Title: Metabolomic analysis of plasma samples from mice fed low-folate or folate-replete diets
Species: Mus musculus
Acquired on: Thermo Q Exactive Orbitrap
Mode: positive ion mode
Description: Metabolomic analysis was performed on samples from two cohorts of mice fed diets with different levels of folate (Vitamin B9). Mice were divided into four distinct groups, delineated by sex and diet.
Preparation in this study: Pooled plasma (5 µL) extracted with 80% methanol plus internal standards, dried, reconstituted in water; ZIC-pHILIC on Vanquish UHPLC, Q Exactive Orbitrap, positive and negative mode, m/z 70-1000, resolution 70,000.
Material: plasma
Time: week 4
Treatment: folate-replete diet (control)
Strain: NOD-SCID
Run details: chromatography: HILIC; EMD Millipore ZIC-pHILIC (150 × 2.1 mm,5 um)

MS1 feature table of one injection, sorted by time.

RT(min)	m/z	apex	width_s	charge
5.92	76.094	1.0e5	12	-
5.92	212.128	8.7e4	10	-
5.92	226.118	8.4e4	9	-
5.92	248.164	8.1e4	23	-
5.94	205.121	9.7e5	17	-
5.94	186.112	5.2e5	14	-
5.94	167.082	3.9e5	19	-
5.94	842.401	3.1e5	8	-
5.94	840.733	2.9e5	18	-
5.94	100.112	2.5e5	7	-
5.94	841.066	1.6e5	21	-
5.94	212.179	1.5e5	8	-
5.94	81.045	1.2e5	24	-
5.94	92.082	1.2e5	19	-
5.94	208.191	1.1e5	26	-
5.94	169.097	1.0e5	9	-
5.94	126.055	8.4e4	8	-
5.96	112.051	6.5e5	16	-
5.96	131.962	1.1e5	21	-
5.96	353.207	1.1e5	14	-
5.96	92.639	1.0e5	6	-
5.98	160.133	4.1e5	10	-
5.98	171.076	1.4e5	15	-
5.98	221.092	1.4e5	22	-
5.98	186.160	1.2e5	21	-
5.98	180.102	8.5e4	14	-
6.00	204.136	7.7e5	17	-
6.00	212.084	4.3e5	19	-
6.00	204.090	3.2e5	11	-
6.00	204.105	2.9e5	16	-
6.00	842.736	2.8e5	27	3
6.00	89.617	1.8e5	39	-
6.00	170.093	8.9e4	11	-
6.02	204.107	5.0e5	14	-
6.02	621.063	2.7e5	11	-
6.02	137.027	1.7e5	8	-
6.02	731.604	1.7e5	43	-
6.02	115.123	1.1e5	8	-
6.04	84.044	6.8e5	15	-
6.04	834.760	6.3e5	37	-
6.04	420.319	3.9e5	382	-
6.04	102.091	3.6e5	16	-
6.04	207.130	2.6e5	18	-
6.04	106.086	2.2e5	14	-
6.04	796.582	1.4e5	21	-
6.04	394.189	1.2e5	7	-
6.04	405.199	1.2e5	8	-
6.04	92.601	9.1e4	7	-
6.06	276.196	4.9e5	18	-
6.06	127.073	2.8e5	12	-
6.06	234.918	1.9e5	40	-
6.06	136.064	1.7e5	12	-
6.06	830.566	1.7e5	33	-
6.06	192.888	1.6e5	76	-
6.06	92.007	1.5e5	49	-
6.06	87.062	1.1e5	8	-
6.08	168.090	8.7e5	18	-
6.08	132.095	6.4e5	19	-
6.08	168.069	6.2e5	9	-
6.08	144.066	2.5e5	14	-
6.08	133.108	2.3e5	9	-
6.08	228.123	1.5e5	21	-
6.08	284.124	1.4e5	31	-
6.08	92.083	1.2e5	13	-
6.08	149.060	1.1e5	12	-
6.08	150.066	1.1e5	11	-
6.08	84.507	9.5e4	37	-
6.10	168.077	7.8e5	18	-
6.10	132.107	4.0e5	14	-
6.10	365.207	3.5e5	40	-
6.10	138.122	2.2e5	9	-
6.10	873.115	2.1e5	15	-
6.10	160.097	1.2e5	18	-
6.12	202.180	7.3e5	32	-
6.12	138.116	6.8e5	18	-
6.12	872.782	5.2e5	15	-
6.12	133.099	3.2e5	14	-
6.12	400.244	2.9e5	100	-
6.12	878.438	2.2e5	14	-
6.12	199.181	2.2e5	40	-
6.12	86.117	2.2e5	13	-
6.12	732.552	1.9e5	45	-
6.12	735.571	1.8e5	60	-
6.12	158.081	1.4e5	18	-
6.12	790.617	1.3e5	42	-
6.12	227.102	1.3e5	8	-
6.12	96.901	9.4e4	11	-
6.13	114.091	8.0e5	192	-
6.13	177.088	3.5e5	20	-
6.13	91.107	3.3e5	15	-
6.13	235.050	3.3e5	9	-
6.13	772.583	3.1e5	82	-
6.13	84.396	2.8e5	22	-
6.13	118.097	2.8e5	15	-
6.13	245.186	1.6e5	12	-
6.13	89.729	1.1e5	18	-
6.13	240.142	1.0e5	18	-
6.15	176.066	4.0e5	8	-
6.15	520.340	3.1e5	15	-
6.15	80.049	2.3e5	16	-
6.15	837.614	2.1e5	11	-
6.15	131.090	1.7e5	11	-
6.15	87.093	1.2e5	16	-
6.17	118.078	6.7e5	12	-
6.17	873.784	4.3e5	19	3
6.17	132.142	3.3e5	16	-
6.17	321.202	2.6e5	16	-
6.17	125.000	2.1e5	15	-
6.17	74.087	1.7e5	15	-
6.17	90.066	1.7e5	28	-
6.17	87.510	1.7e5	29	-
6.17	210.079	1.5e5	15	-
6.17	515.315	1.5e5	14	-
6.17	84.620	1.2e5	86	-
6.19	105.954	4.3e5	39	-
6.19	156.077	4.1e5	18	-
6.19	781.553	3.8e5	172	-
6.19	138.043	3.2e5	16	-
6.19	332.096	2.8e5	11	-
6.19	87.399	2.8e5	18	-
6.19	245.150	2.2e5	13	-
6.19	236.073	2.1e5	16	-
6.21	103.955	7.5e5	40	-
6.21	221.035	4.2e5	13	-
6.21	110.071	2.6e5	21	-
6.21	311.965	2.4e5	13	-
6.21	212.897	2.2e5	18	-
6.21	502.158	2.0e5	19	-
6.21	805.554	1.8e5	34	-
6.21	87.175	1.3e5	9	-
6.21	92.639	1.2e5	19	-
6.23	212.085	6.5e5	27	-
6.23	115.112	5.6e5	271	-
6.23	756.551	4.7e5	81	-
6.23	158.118	4.1e5	70	-
6.23	159.028	2.8e5	14	-
6.23	559.150	2.7e5	12	-
6.23	212.015	2.3e5	11	-
6.23	309.967	2.0e5	14	-
6.23	288.191	1.8e5	14	-
6.23	223.033	1.7e5	15	-
6.23	115.076	1.6e5	18	-
6.25	134.081	6.2e5	14	-
6.25	218.139	2.6e5	15	-
6.25	88.039	1.9e5	11	-
6.25	232.129	1.5e5	18	-
6.27	118.072	5.4e5	12	-
6.27	148.060	4.4e5	12	-
6.29	895.778	5.2e5	21	-
6.29	151.056	2.5e5	18	-
6.29	186.160	2.0e5	9	-
6.29	396.168	2.0e5	23	-
6.29	194.022	2.0e5	8	-
6.29	84.508	1.8e5	36	-
6.29	272.150	1.7e5	11	-
6.29	837.613	1.5e5	7	-
6.29	168.066	1.5e5	6	-
6.31	248.170	3.4e5	18	-
6.31	87.399	2.8e5	5	-
6.31	185.165	2.5e5	28	-
6.33	896.446	8.1e5	13	-
6.33	189.068	6.0e5	7	-
6.33	291.155	3.0e5	21	-
6.33	84.081	2.7e5	12	-
6.33	150.027	2.1e5	48	-
6.33	283.140	1.2e5	8	-
6.35	253.006	5.2e5	15	-
6.35	211.980	3.2e5	15	-
6.35	525.375	2.4e5	52	-
6.35	74.023	2.1e5	9	-
6.35	132.991	1.4e5	7	-
6.35	447.346	1.3e5	6	-
6.35	172.153	1.2e5	58	-
6.35	380.173	1.1e5	43	-
6.37	188.004	7.8e5	10	-
6.37	151.058	6.4e5	10	-
6.37	877.602	5.0e5	7	-
6.37	87.026	4.1e5	15	-
6.37	125.107	2.0e5	49	-
6.37	416.028	1.8e5	38	-
6.37	91.040	1.5e5	13	-
6.37	90.064	1.0e5	6	-
6.39	809.586	9.0e5	85	-
6.39	188.082	6.9e5	15	-
6.39	117.091	6.3e5	43	-
6.39	896.111	6.1e5	18	1
6.39	896.781	4.4e5	16	-
6.39	804.550	3.2e5	124	-
6.39	188.053	2.7e5	15	-
6.39	89.618	2.3e5	34	-
6.39	757.554	2.3e5	52	-
6.39	108.060	1.8e5	12	-
6.39	92.045	1.7e5	18	-
6.39	87.063	1.7e5	20	-
6.39	246.123	1.7e5	19	-
6.39	77.038	1.1e5	7	-
6.41	115.054	7.4e5	16	-
6.41	160.076	7.4e5	9	-
6.41	762.589	6.1e5	104	-
6.41	734.568	4.5e5	89	-
